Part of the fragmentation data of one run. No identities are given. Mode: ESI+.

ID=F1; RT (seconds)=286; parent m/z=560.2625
# Peak m/z	Relative intensity
560.265	100.0
450.051	9.8
86.100	9.4
136.072	8.9
351.197	8.5
373.282	8.1
126.022	7.9
315.240	7.9
117.078	7.7
285.057	7.7
212.007	7.6
325.178	7.4
472.705	7.4
463.112	7.3
555.225	7.1
557.279	7.1
516.173	6.8
209.134	6.7
258.069	6.7
534.747	6.5
427.296	6.1
227.142	6.0

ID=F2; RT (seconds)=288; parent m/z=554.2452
# Peak m/z	Relative intensity
554.247	100.0
536.232	18.9
520.265	15.9
148.005	13.2
502.258	12.4
538.279	11.6
408.190	9.3
161.100	8.8
501.213	8.4
362.674	7.8
520.861	7.8
212.155	7.6
476.391	7.6
217.161	7.3
278.955	7.3
195.830	7.2
290.137	6.6
412.898	6.6
444.506	6.6
378.087	6.5
419.512	6.5
375.209	6.4

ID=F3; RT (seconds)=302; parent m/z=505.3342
# Peak m/z	Relative intensity
505.336	100.0
355.266	15.3
134.987	12.4
180.106	11.3
115.084	11.1
191.133	10.9
341.113	10.9
392.874	10.7
140.068	10.3
253.071	10.3
256.995	10.0
376.793	9.4
173.077	9.2
153.002	9.0
303.033	8.9
318.904	8.9
272.955	8.7
270.959	8.5
503.282	8.3
321.978	8.1
439.454	8.1
363.856	7.8

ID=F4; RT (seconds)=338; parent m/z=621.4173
# Peak m/z	Relative intensity
621.420	100.0
111.005	14.5
344.886	14.5
247.949	13.7
285.215	13.7
508.030	13.7
489.597	13.3
478.006	13.0
178.963	12.3
185.090	12.3
500.250	12.3
570.288	12.3
278.099	12.1
548.753	12.1
440.981	11.8
489.927	11.8
495.128	11.8
217.155	11.4
447.226	11.4
534.900	11.4
389.010	11.1
195.997	10.9

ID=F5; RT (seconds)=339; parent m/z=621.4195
# Peak m/z	Relative intensity
621.419	100.0
478.002	13.9
464.946	11.2
158.965	10.9
370.351	10.9
505.886	10.0
285.222	9.8
530.007	9.8
142.954	9.6
367.175	9.3
365.273	8.8
437.224	8.8
619.563	8.8
396.207	8.7
471.272	8.5
115.963	8.2
218.908	8.2
618.174	8.2
173.142	8.1
190.169	8.1
239.058	7.7
405.064	7.7

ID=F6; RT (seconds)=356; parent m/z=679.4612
# Peak m/z	Relative intensity
679.459	100.0
642.426	14.0
117.996	9.7
136.077	9.3
263.020	9.3
273.162	9.0
201.126	8.9
367.159	8.9
430.887	8.7
298.984	8.6
487.159	8.3
379.127	8.1
467.215	8.1
329.245	7.8
583.057	7.6
613.024	7.6
157.814	7.5
311.065	7.5
300.150	7.3
550.272	7.3
389.222	7.0
507.254	6.7

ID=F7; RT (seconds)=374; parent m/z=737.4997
# Peak m/z	Relative intensity
737.502	100.0
564.311	22.4
612.098	11.5
575.154	11.0
438.194	10.3
735.573	10.3
268.868	10.2
537.394	10.2
104.106	10.0
591.138	10.0
672.893	9.5
293.213	9.2
625.250	9.2
707.324	9.2
420.062	9.0
387.185	8.9
572.292	8.9
492.032	8.7
580.252	8.7
462.890	8.4
256.170	8.2
261.119	8.2

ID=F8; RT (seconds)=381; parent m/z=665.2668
# Peak m/z	Relative intensity
286.989	100.0
287.994	31.3
304.995	19.5
665.266	18.4
351.112	17.0
283.025	16.6
503.212	15.7
361.274	13.7
408.270	13.3
330.075	12.6
215.200	12.0
564.293	12.0
588.107	12.0
181.118	11.8
352.659	11.6
472.783	11.6
145.043	11.0
281.711	11.0
335.009	11.0
124.018	10.6
503.246	10.6
505.228	10.6

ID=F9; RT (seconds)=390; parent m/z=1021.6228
# Peak m/z	Relative intensity
520.340	100.0
184.074	48.2
521.339	38.5
385.269	12.2
361.270	10.4
522.345	9.3
481.214	8.3
539.323	8.0
542.321	7.5
523.354	7.0
543.331	6.6
544.342	6.5
184.008	6.1
430.169	5.8
520.262	5.6
568.322	5.6
141.943	5.5
502.316	5.5
477.306	5.4
953.104	5.3
566.321	5.1
505.278	5.0

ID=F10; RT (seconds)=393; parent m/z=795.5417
# Peak m/z	Relative intensity
795.544	100.0
184.074	72.4
385.273	23.0
176.145	16.7
503.193	15.8
161.135	15.5
174.033	15.3
699.085	15.1
119.089	14.8
490.375	14.6
590.312	14.4
542.329	14.1
743.341	14.1
500.294	13.9
483.253	13.7
545.357	13.5
792.325	13.2
531.256	13.0
568.334	13.0
185.077	12.8
524.273	12.8
544.360	12.8

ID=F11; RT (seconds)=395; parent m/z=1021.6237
# Peak m/z	Relative intensity
520.340	100.0
521.343	44.3
104.107	15.9
542.316	13.1
544.343	12.1
590.311	10.0
520.439	8.3
522.347	8.2
545.343	7.9
184.071	6.3
522.340	6.2
506.655	5.9
443.012	5.7
105.104	5.1
287.866	4.8
590.347	4.7
204.088	4.5
524.274	4.5
314.334	4.2
526.291	4.2
548.293	4.2
223.148	4.1

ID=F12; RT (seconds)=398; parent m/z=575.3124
# Peak m/z	Relative intensity
313.273	100.0
314.276	36.5
155.008	13.8
184.075	12.1
104.107	11.3
315.279	10.9
335.072	10.9
239.234	9.0
556.297	7.9
123.118	6.8
323.020	6.8
221.234	6.0
181.035	5.8
328.081	5.8
338.021	5.8
389.281	5.7
547.194	5.6
127.035	5.5
109.103	5.4
173.030	5.3
211.238	5.3
544.333	5.2

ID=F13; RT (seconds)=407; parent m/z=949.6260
# Peak m/z	Relative intensity
496.339	100.0
518.321	23.2
497.341	22.4
104.108	8.0
360.078	4.7
497.410	4.7
519.322	4.4
568.324	4.4
389.305	4.3
616.187	4.1
499.338	4.0
645.816	3.7
789.507	3.7
158.904	3.5
478.371	3.5
498.345	3.4
225.026	3.4
519.428	3.4
184.072	3.3
534.302	3.2
534.357	3.2
269.123	3.2

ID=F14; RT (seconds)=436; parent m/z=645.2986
# Peak m/z	Relative intensity
465.235	100.0
286.990	32.8
466.238	29.6
645.294	21.8
305.001	12.0
168.028	11.6
293.240	11.0
518.337	11.0
282.088	10.8
184.073	10.2
484.258	10.2
467.238	9.9
541.268	9.5
588.387	9.3
364.114	9.1
465.361	8.9
553.069	8.9
83.973	8.7
483.183	8.7
224.091	8.5
342.215	8.5
623.358	8.5

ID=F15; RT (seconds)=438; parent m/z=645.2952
# Peak m/z	Relative intensity
465.235	100.0
645.298	61.5
286.991	41.8
466.239	14.2
184.074	13.1
403.271	12.4
369.184	12.0
163.150	11.6
466.356	11.6
341.308	11.3
304.992	11.1
317.202	10.4
359.301	10.4
435.110	10.0
339.297	9.8
133.083	9.6
348.135	9.5
459.304	9.5
91.871	8.9
283.258	8.5
343.219	8.5
365.203	8.5

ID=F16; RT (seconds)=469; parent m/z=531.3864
# Peak m/z	Relative intensity
531.384	100.0
172.996	8.5
297.072	8.4
357.169	8.3
177.136	8.0
353.182	8.0
411.046	7.6
128.062	7.5
226.167	7.2
244.857	7.2
133.102	6.9
274.116	6.8
343.227	6.8
336.918	6.5
437.307	5.7
429.275	5.4
526.433	5.4
363.879	4.9
313.946	4.7
143.020	4.6
212.100	4.5
527.985	4.5

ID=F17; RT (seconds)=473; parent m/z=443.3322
# Peak m/z	Relative intensity
443.332	100.0
251.142	12.3
399.238	9.4
139.091	9.1
420.257	8.6
311.190	8.3
441.290	7.5
242.173	7.2
338.320	6.5
327.087	6.2
338.345	6.2
387.185	6.2
385.181	6.1
230.971	5.1
424.239	3.8

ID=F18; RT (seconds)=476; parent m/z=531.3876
# Peak m/z	Relative intensity
531.386	100.0
343.218	15.8
260.901	14.4
87.047	13.2
175.125	13.2
353.310	13.2
304.245	13.0
115.022	12.5
152.017	12.5
368.055	11.8
477.320	11.8
349.405	11.4
137.045	11.1
189.082	11.1
191.999	10.9
125.101	10.7
243.881	10.7
369.204	10.7
415.269	10.7
117.095	10.4
120.962	10.2
353.224	10.2

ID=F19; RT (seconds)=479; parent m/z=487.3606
# Peak m/z	Relative intensity
487.359	100.0
339.298	12.5
423.319	11.6
236.051	10.6
434.323	10.4
432.366	9.8
136.016	9.3
370.216	9.3
223.045	9.0
158.965	8.8
131.000	8.7
386.294	8.7
434.704	8.3
109.099	8.2
197.137	8.2
478.136	8.2
339.224	7.7
92.981	7.4
367.193	7.4
136.931	7.1
320.254	6.6
384.234	6.6

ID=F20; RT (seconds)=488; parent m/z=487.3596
# Peak m/z	Relative intensity
487.358	100.0
339.337	12.5
298.268	12.3
140.068	11.2
373.355	10.9
332.220	10.7
111.118	10.5
291.069	10.3
366.016	9.9
485.479	9.6
371.172	8.7
242.278	8.1
426.326	8.1
429.291	8.1
472.160	8.1
259.166	7.7
339.275	7.7
114.067	7.6
231.101	7.6
341.167	7.6
178.134	7.2
256.259	7.2

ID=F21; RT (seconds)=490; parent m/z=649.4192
# Peak m/z	Relative intensity
347.195	100.0
647.330	25.0
184.075	22.7
347.246	19.4
258.082	12.0
321.144	11.8
259.044	10.7
348.207	10.6
228.015	10.2
349.077	10.1
257.100	9.9
341.189	9.7
343.138	9.5
348.238	9.5
335.212	9.2
293.206	8.7
649.427	8.7
213.111	8.5
324.197	8.5
586.031	8.5
140.961	8.3
193.006	8.1

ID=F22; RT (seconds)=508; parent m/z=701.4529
# Peak m/z	Relative intensity
373.211	100.0
184.074	27.1
374.217	23.0
371.157	3.9
186.080	3.5
159.083	3.4
185.076	3.2
375.024	3.1
243.286	3.0

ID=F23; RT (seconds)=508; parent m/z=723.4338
# Peak m/z	Relative intensity
373.213	100.0
374.216	46.8
373.283	22.5
723.424	17.1
301.208	13.5
353.271	13.1
161.006	12.7
391.292	12.0
374.290	11.6
286.122	11.2
337.323	11.0
190.071	10.8
395.242	10.8
389.262	10.6
306.256	10.4
354.278	10.4
203.152	10.2
395.143	10.2
620.969	10.0
393.294	9.8
562.511	9.8
375.225	9.6

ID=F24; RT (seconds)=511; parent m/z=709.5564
# Peak m/z	Relative intensity
353.266	100.0
379.282	77.0
354.267	22.9
351.253	17.2
380.284	13.6
349.209	13.2
352.270	7.0
381.290	5.7
367.708	5.4
355.289	5.3
272.089	5.2
395.977	5.2
350.216	5.1
513.384	4.9
614.363	4.9
312.114	4.8
351.313	4.8
407.167	4.6
170.996	4.5
354.192	4.5
293.942	4.4
563.156	4.4

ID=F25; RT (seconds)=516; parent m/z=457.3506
# Peak m/z	Relative intensity
457.348	100.0
101.062	12.2
454.016	10.0
204.998	9.9
273.182	9.1
319.191	9.1
121.100	8.5
122.071	8.3
455.215	8.0
198.947	7.4
343.227	7.4
140.073	7.2
390.282	6.9
141.174	6.6
353.212	6.6
162.977	6.4
297.987	6.4
337.264	5.8
452.661	5.5
419.105	5.0
396.186	4.7
398.282	4.6

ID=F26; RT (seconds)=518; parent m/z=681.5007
# Peak m/z	Relative intensity
325.211	100.0
326.214	34.6
184.073	22.7
379.281	16.7
679.467	10.1
176.871	8.8
324.132	8.8
185.074	8.6
349.209	8.3
399.283	7.4
310.273	7.3
216.172	7.0
375.218	7.0
678.472	7.0
233.186	6.8
663.459	6.8
321.232	6.7
679.430	6.6
155.010	6.5
380.243	6.5
367.357	6.4
565.120	6.4

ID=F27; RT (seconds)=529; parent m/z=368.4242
# Peak m/z	Relative intensity
368.424	100.0
324.324	76.3
122.093	13.1
325.328	12.9
95.086	11.9
195.138	11.0
166.990	10.8
231.135	10.6
291.876	10.6
335.310	9.9
292.318	9.7
325.289	9.5
320.752	8.9
261.851	8.3
143.003	8.0
157.001	8.0
184.078	7.8
322.220	7.6
313.224	7.2
230.869	7.0
201.015	6.4
197.966	5.7

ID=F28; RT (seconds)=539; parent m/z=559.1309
# Peak m/z	Relative intensity
301.209	100.0
302.212	15.1
319.223	12.0
303.215	10.9
337.162	8.5
164.932	7.5
333.271	7.3
350.311	6.7
369.787	6.7
185.981	6.6
302.887	6.4
394.036	6.1
138.066	6.0
343.222	6.0
450.198	6.0
519.264	6.0
248.885	5.9
80.952	5.8
335.135	5.6
359.225	5.5
549.372	5.5
557.508	5.5

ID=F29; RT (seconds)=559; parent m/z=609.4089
# Peak m/z	Relative intensity
382.312	100.0
607.377	57.1
347.238	55.4
101.096	53.6
200.120	52.7
221.131	52.7
571.609	50.9
574.426	50.9
229.139	50.0
343.776	50.0
203.131	48.2
260.230	48.2
158.985	47.3
87.045	45.5
387.260	45.5
417.228	45.5
249.181	44.7
350.379	42.0
595.502	41.1
184.894	40.2
234.178	40.2
304.974	40.2

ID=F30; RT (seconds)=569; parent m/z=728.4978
# Peak m/z	Relative intensity
686.441	100.0
685.434	78.4
233.170	29.2
186.128	26.7
175.131	22.2
687.449	18.8
217.143	17.3
703.464	17.3
117.091	17.1
447.301	15.3
331.239	14.9
340.283	14.7
293.693	13.7
688.457	13.7
215.145	13.5
115.078	13.3
401.303	13.1
99.081	12.9
619.403	12.9
686.345	12.5
145.083	12.2
184.067	12.2

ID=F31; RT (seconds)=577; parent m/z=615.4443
# Peak m/z	Relative intensity
615.443	100.0
597.297	15.5
87.041	14.4
477.393	14.4
415.163	13.1
359.738	12.7
205.117	12.3
283.267	11.4
612.383	10.8
126.058	10.6
325.070	9.9
346.793	9.9
613.404	9.9
434.297	9.5
135.007	9.3
184.885	9.3
357.217	9.1
458.951	9.1
313.280	8.8
349.218	8.8
220.989	8.6
330.978	7.8

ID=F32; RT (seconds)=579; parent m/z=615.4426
# Peak m/z	Relative intensity
615.446	100.0
611.902	27.8
312.293	20.3
477.350	16.0
192.228	15.3
284.809	15.1
228.060	14.0
571.499	14.0
515.314	13.6
242.845	13.1
472.788	12.9
539.383	12.9
200.115	12.7
107.964	12.3
473.363	12.3
558.171	12.3
151.077	12.0
243.090	11.6
184.888	11.4
229.145	11.4
511.926	11.4
612.408	11.4

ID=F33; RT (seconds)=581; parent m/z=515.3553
# Peak m/z	Relative intensity
515.352	100.0
470.310	15.9
210.081	12.0
307.966	10.7
337.813	9.7
479.311	9.7
201.865	9.6
405.186	9.6
347.145	9.3
307.130	9.1
404.212	9.0
243.143	8.8
257.266	8.8
154.098	8.5
274.801	8.5
282.813	8.5
377.183	8.5
348.217	8.3
513.382	8.2
184.194	8.0
291.069	7.9
467.345	7.7

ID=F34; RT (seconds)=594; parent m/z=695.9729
# Peak m/z	Relative intensity
200.122	100.0
87.043	56.7
291.210	53.1
229.140	48.7
190.901	43.3
319.220	35.7
325.178	35.3
607.395	34.4
235.169	33.5
562.930	32.2
145.087	29.0
209.077	29.0
185.113	28.6
345.233	28.6
186.117	28.1
569.372	25.9
611.867	25.9
221.137	25.4
261.170	25.4
694.448	25.4
288.930	25.0
692.477	25.0

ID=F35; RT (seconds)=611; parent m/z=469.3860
# Peak m/z	Relative intensity
469.387	100.0
135.118	10.8
263.156	10.0
197.852	9.9
240.164	9.1
163.003	9.0
467.413	8.7
162.909	8.5
290.798	8.4
284.802	8.1
427.293	7.9
89.060	7.8
439.083	7.3
450.018	7.3
134.016	7.1
467.316	6.5
141.068	6.4
210.886	6.4
343.124	6.4
244.223	6.2
403.046	6.1
413.367	5.5

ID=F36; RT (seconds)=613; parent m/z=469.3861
# Peak m/z	Relative intensity
469.385	100.0
109.099	23.5
270.253	15.3
302.817	12.7
301.046	11.9
352.813	11.1
245.062	10.9
467.366	10.9
409.291	10.7
132.987	10.5
254.262	10.3
214.987	9.3
467.301	8.2
80.950	8.0
383.105	8.0
184.891	7.5
192.187	7.3
329.204	7.0
343.234	6.2
383.241	6.1
284.812	5.9

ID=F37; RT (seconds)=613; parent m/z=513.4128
# Peak m/z	Relative intensity
513.413	100.0
211.010	16.4
305.067	15.9
245.801	15.2
284.814	14.8
176.063	13.9
276.937	13.0
135.118	12.5
397.799	12.5
381.799	12.3
185.890	12.0
279.939	12.0
354.806	11.8
424.806	11.8
349.271	11.6
371.104	11.6
465.370	11.6
510.816	11.6
82.944	11.4
311.665	11.4
377.260	11.4
317.801	11.1

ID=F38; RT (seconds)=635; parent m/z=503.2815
# Peak m/z	Relative intensity
503.284	100.0
457.274	40.2
135.000	16.3
140.074	15.8
184.885	15.8
284.255	15.6
501.433	14.7
501.050	13.7
111.114	13.0
501.771	13.0
171.001	12.8
495.517	12.1
88.044	11.8
333.170	11.8
403.161	11.8
501.334	11.8
369.742	11.6
412.276	11.6
339.154	11.3
134.016	11.1
242.854	11.1
470.309	11.1

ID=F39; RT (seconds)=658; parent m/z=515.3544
# Peak m/z	Relative intensity
515.354	100.0
309.818	16.6
318.790	16.3
470.318	15.7
200.866	14.6
463.793	14.1
411.264	13.9
513.421	13.5
185.890	13.2
513.204	13.2
471.319	12.4
457.049	12.1
179.115	11.9
256.259	11.7
249.127	11.5
427.793	11.5
442.806	10.8
291.799	10.6
390.062	10.6
202.037	10.2
373.025	9.9
278.726	9.7

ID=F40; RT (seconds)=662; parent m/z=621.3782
# Peak m/z	Relative intensity
619.367	100.0
313.184	39.3
553.389	26.6
554.399	22.2
619.437	22.2
573.370	18.8
429.276	16.3
226.966	14.6
314.188	14.2
284.823	14.0
400.720	13.7
109.100	13.1
265.189	12.9
351.948	12.9
617.923	12.9
213.042	12.7
235.167	12.5
190.894	12.3
223.013	12.0
315.171	11.6
315.213	11.6
125.128	11.4

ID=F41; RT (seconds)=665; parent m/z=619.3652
# Peak m/z	Relative intensity
619.364	100.0
313.178	29.9
594.404	18.9
214.003	17.5
300.966	17.2
302.765	17.0
325.274	16.7
365.237	15.9
535.207	15.9
248.215	15.6
418.999	15.1
282.271	14.6
562.645	14.6
600.838	14.6
105.002	14.3
267.166	14.3
553.390	14.3
233.042	14.0
475.340	14.0
595.393	13.7
588.405	13.5
274.938	13.2

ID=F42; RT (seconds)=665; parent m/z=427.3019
# Peak m/z	Relative intensity
427.302	100.0
357.258	13.3
90.976	11.5
372.168	10.6
324.150	10.4
184.982	10.3
159.115	9.9
349.307	9.9
311.302	9.5
135.001	9.3
165.092	9.1
123.041	9.0
242.835	8.5
191.017	8.3
254.978	8.3
409.390	8.3
158.964	8.2
190.909	8.2
109.103	8.0
214.212	8.0
358.322	8.0
184.889	7.7

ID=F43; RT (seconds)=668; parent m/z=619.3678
# Peak m/z	Relative intensity
619.362	100.0
573.355	23.6
562.339	17.9
313.182	17.3
594.405	17.0
261.067	16.4
274.896	16.1
378.419	16.1
394.163	16.1
462.808	15.8
338.898	15.5
617.391	15.5
272.909	15.2
541.387	14.9
396.095	14.6
157.020	14.3
559.505	14.3
617.574	14.3
278.998	14.0
162.990	13.7
617.510	13.7
345.166	13.4

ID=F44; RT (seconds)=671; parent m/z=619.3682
# Peak m/z	Relative intensity
619.365	100.0
617.391	17.6
287.008	15.9
282.132	15.2
444.311	15.2
243.994	14.7
98.107	14.5
331.135	14.5
90.978	14.3
342.322	14.3
80.950	13.5
455.170	13.5
615.706	13.3
574.370	12.8
404.965	12.6
560.981	12.6
617.538	12.6
376.987	12.1
228.905	11.6
198.863	11.2
615.568	11.2
216.920	10.9

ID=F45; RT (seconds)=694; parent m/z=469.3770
# Peak m/z	Relative intensity
184.888	100.0
469.376	75.0
287.173	71.1
135.002	59.6
146.911	57.7
119.009	55.8
252.874	52.9
168.899	51.0
299.196	51.0
413.192	50.0
216.922	47.1
302.883	45.2
326.839	45.2
98.919	44.2
249.912	44.2
165.131	43.3
421.435	39.4
379.165	38.5
176.071	37.5
281.837	35.6
334.811	35.6
371.153	35.6

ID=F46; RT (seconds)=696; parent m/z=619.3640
# Peak m/z	Relative intensity
619.366	100.0
404.247	13.8
473.387	13.4
573.359	13.4
107.968	12.8
216.924	12.8
468.422	12.6
220.923	12.4
329.995	12.0
549.376	11.8
282.284	11.7
561.524	11.5
326.965	11.3
158.964	11.1
331.217	10.9
450.101	10.9
523.990	10.9
308.953	10.7
186.117	10.5
617.410	10.5
358.742	10.3
558.518	10.3

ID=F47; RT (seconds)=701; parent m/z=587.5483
# Peak m/z	Relative intensity
587.552	100.0
158.965	48.5
216.918	20.0
198.863	15.0
243.937	14.6
565.356	14.4
283.291	13.0
585.825	13.0
337.005	12.5
302.853	12.3
292.938	12.1
370.377	11.8
518.427	11.8
337.984	11.4
238.049	10.7
407.720	10.5
226.947	10.0
479.311	10.0
265.065	9.8
281.911	9.8
284.903	9.8
338.855	9.8

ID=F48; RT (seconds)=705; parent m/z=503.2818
# Peak m/z	Relative intensity
503.281	100.0
399.229	22.5
457.287	22.3
459.278	17.7
478.810	16.9
371.123	16.0
201.097	13.4
421.252	13.2
185.131	13.0
134.018	12.8
501.333	12.3
184.889	11.9
464.975	11.7
501.299	11.7
283.087	11.5
207.018	11.3
278.066	11.0
298.973	11.0
134.966	10.8
409.480	10.6
163.053	10.4
176.063	10.2

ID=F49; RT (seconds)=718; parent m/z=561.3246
# Peak m/z	Relative intensity
561.327	100.0
559.377	92.5
559.513	67.4
226.952	41.2
336.838	19.2
105.970	18.8
559.459	18.3
122.891	17.7
294.007	16.7
515.323	15.2
403.744	14.7
143.014	14.5
188.929	14.3
354.903	14.0
256.960	13.8
90.981	13.6
200.950	13.6
314.824	13.4
355.877	13.4
158.966	13.1
281.134	13.1
255.163	12.9

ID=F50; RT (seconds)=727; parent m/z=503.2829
# Peak m/z	Relative intensity
503.280	100.0
170.988	16.1
341.197	13.9
184.885	13.7
457.279	13.7
56.999	13.3
176.065	12.8
221.113	12.8
371.008	12.8
233.179	12.6
276.160	12.4
322.163	12.4
366.945	12.4
427.214	12.4
462.270	12.2
312.992	11.9
322.706	11.9
267.157	11.3
132.985	11.1
252.883	10.8
208.970	10.4
500.410	10.4

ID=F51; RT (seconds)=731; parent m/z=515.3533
# Peak m/z	Relative intensity
515.355	100.0
120.141	18.7
448.315	18.0
90.977	17.0
441.272	16.3
313.101	15.6
256.259	15.4
471.806	15.4
469.321	15.1
284.815	13.7
432.237	13.7
184.888	12.5
327.818	12.5
250.884	12.1
344.767	12.1
180.904	11.6
233.079	11.6
158.962	11.1
405.127	11.1
255.153	10.9
380.937	10.9
408.784	10.9

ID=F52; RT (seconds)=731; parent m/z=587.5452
# Peak m/z	Relative intensity
587.545	100.0
216.921	23.7
585.547	15.5
158.962	12.8
233.079	11.1
315.100	11.1
565.890	9.9
314.866	9.2
233.194	8.9
451.989	8.9
202.996	8.7
546.190	8.7
226.947	8.6
585.420	8.2
176.067	8.1
204.983	7.9
252.865	7.6
248.093	7.2
195.099	7.1
295.040	7.1
448.980	7.1
181.948	6.9

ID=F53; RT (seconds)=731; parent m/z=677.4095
# Peak m/z	Relative intensity
677.406	100.0
118.067	18.3
342.773	15.5
176.063	15.1
338.938	15.1
132.978	14.4
675.457	14.4
291.232	13.9
200.952	13.7
599.169	13.7
632.393	13.2
659.374	13.0
226.954	12.6
613.008	12.3
80.946	12.1
320.866	12.1
509.333	12.1
134.018	11.9
585.521	11.9
262.975	11.6
177.162	11.0
182.077	10.7

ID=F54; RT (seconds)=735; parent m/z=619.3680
# Peak m/z	Relative intensity
619.366	100.0
226.951	24.3
363.341	15.3
374.820	14.9
132.990	13.7
491.728	13.0
216.919	12.8
289.038	12.8
461.207	12.8
203.070	12.6
346.797	12.6
441.052	12.4
273.988	12.1
573.364	12.1
536.943	11.9
158.958	11.7
393.004	11.7
162.995	11.4
394.254	11.4
513.105	11.4
617.411	11.4
241.219	11.0

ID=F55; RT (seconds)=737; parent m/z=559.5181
# Peak m/z	Relative intensity
559.519	100.0
515.323	22.1
90.974	15.5
226.959	13.0
216.918	11.6
172.983	11.0
421.237	10.5
484.999	10.5
291.871	9.4
162.055	8.8
292.353	8.6
362.123	8.3
457.273	8.3
356.238	7.9
460.000	7.7
520.894	7.5
218.923	7.3
255.122	7.2
287.045	7.0
158.964	6.8
516.342	6.6
483.468	6.5

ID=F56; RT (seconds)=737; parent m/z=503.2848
# Peak m/z	Relative intensity
503.284	100.0
457.281	25.1
269.006	23.1
184.889	16.7
200.070	16.7
244.189	16.2
409.195	15.1
106.947	14.7
224.136	14.4
99.076	14.2
140.978	14.2
216.923	14.0
164.920	13.8
298.974	13.1
163.002	12.7
149.093	12.0
478.329	11.6
301.133	11.1
357.177	11.1
252.888	10.9
411.282	10.7
98.921	10.4

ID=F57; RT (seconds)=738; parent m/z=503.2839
# Peak m/z	Relative intensity
503.283	100.0
252.882	22.5
457.282	20.1
399.237	16.5
168.900	15.2
473.484	12.8
437.200	12.0
501.300	12.0
125.032	11.6
184.894	11.4
216.924	11.4
90.974	11.3
355.154	11.3
274.116	11.1
369.337	10.7
400.234	10.7
163.014	10.5
231.090	10.1
213.007	9.9
300.964	9.9
241.049	9.8
80.945	9.6

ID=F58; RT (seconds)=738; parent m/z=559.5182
# Peak m/z	Relative intensity
559.517	100.0
216.924	18.5
226.952	16.1
101.074	14.1
556.943	12.6
356.043	12.4
229.970	11.5
515.318	11.3
244.058	10.7
388.999	10.5
557.439	10.5
140.040	10.3
155.091	10.3
158.964	10.3
242.288	10.3
198.194	10.1
221.001	9.8
513.344	9.8
355.810	9.6
285.820	9.0
135.003	8.6
458.270	8.6

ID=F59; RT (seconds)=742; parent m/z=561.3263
# Peak m/z	Relative intensity
561.326	100.0
559.385	69.4
559.515	67.9
559.597	30.4
515.314	30.2
434.100	17.1
559.466	15.1
230.982	14.2
82.944	13.7
268.169	13.5
90.978	13.1
184.975	13.1
125.023	12.6
515.699	12.6
256.827	12.4
310.312	12.0
190.897	11.7
300.971	11.7
371.163	11.5
401.814	11.5
306.974	11.3
222.885	11.1

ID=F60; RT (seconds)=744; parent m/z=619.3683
# Peak m/z	Relative intensity
619.364	100.0
216.921	30.8
617.398	26.8
218.920	21.1
616.580	18.4
211.048	17.5
358.749	16.8
219.058	15.7
525.336	14.9
134.017	14.0
158.988	13.7
447.287	13.7
516.769	13.1
613.439	13.1
82.942	12.6
346.169	12.6
229.043	12.4
300.782	12.4
617.197	12.0
241.053	11.7
194.986	11.3
445.724	11.3

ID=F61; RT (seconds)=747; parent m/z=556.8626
# Peak m/z	Relative intensity
226.951	100.0
216.921	72.8
82.950	34.0
253.274	34.0
553.833	32.5
133.091	32.0
252.971	32.0
446.963	31.1
153.056	30.6
354.893	29.6
306.904	29.1
553.945	29.1
274.304	28.1
298.040	27.7
115.072	27.2
294.941	27.2
421.228	27.2
175.031	26.7
176.071	26.7
282.958	26.2
537.396	26.2
296.875	25.7

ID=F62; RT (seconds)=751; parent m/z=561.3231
# Peak m/z	Relative intensity
559.508	100.0
561.317	86.4
559.378	74.6
90.975	27.6
226.951	21.3
371.166	16.7
337.222	16.4
499.944	16.2
176.063	14.5
311.129	14.5
539.310	14.3
218.920	14.0
514.584	13.6
162.054	13.2
328.832	12.7
559.300	12.5
284.817	12.1
190.963	11.6
222.984	11.6
457.264	11.6
515.323	11.6
293.109	11.2

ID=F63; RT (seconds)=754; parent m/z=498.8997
# Peak m/z	Relative intensity
226.949	100.0
158.963	61.6
87.043	39.5
418.983	25.5
333.126	20.5
496.312	20.0
203.135	19.2
162.997	18.9
285.816	18.1
496.329	16.7
495.795	15.6
199.077	15.3
346.042	15.3
294.939	15.1
460.994	14.8
392.720	14.5
496.508	14.2
162.047	13.7
196.866	13.4
454.820	13.1
304.976	12.9
495.826	12.9

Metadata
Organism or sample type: Mus musculus
MS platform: maXis
Study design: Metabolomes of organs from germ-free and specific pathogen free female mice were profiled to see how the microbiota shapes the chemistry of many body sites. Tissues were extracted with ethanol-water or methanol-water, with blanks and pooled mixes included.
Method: extraction ethanol-water (9:1); C18 positive ESI
Genotype: specific pathogen free
Health: healthy
Sex: female
Extract: ethanol-water (9:1)
Dataset: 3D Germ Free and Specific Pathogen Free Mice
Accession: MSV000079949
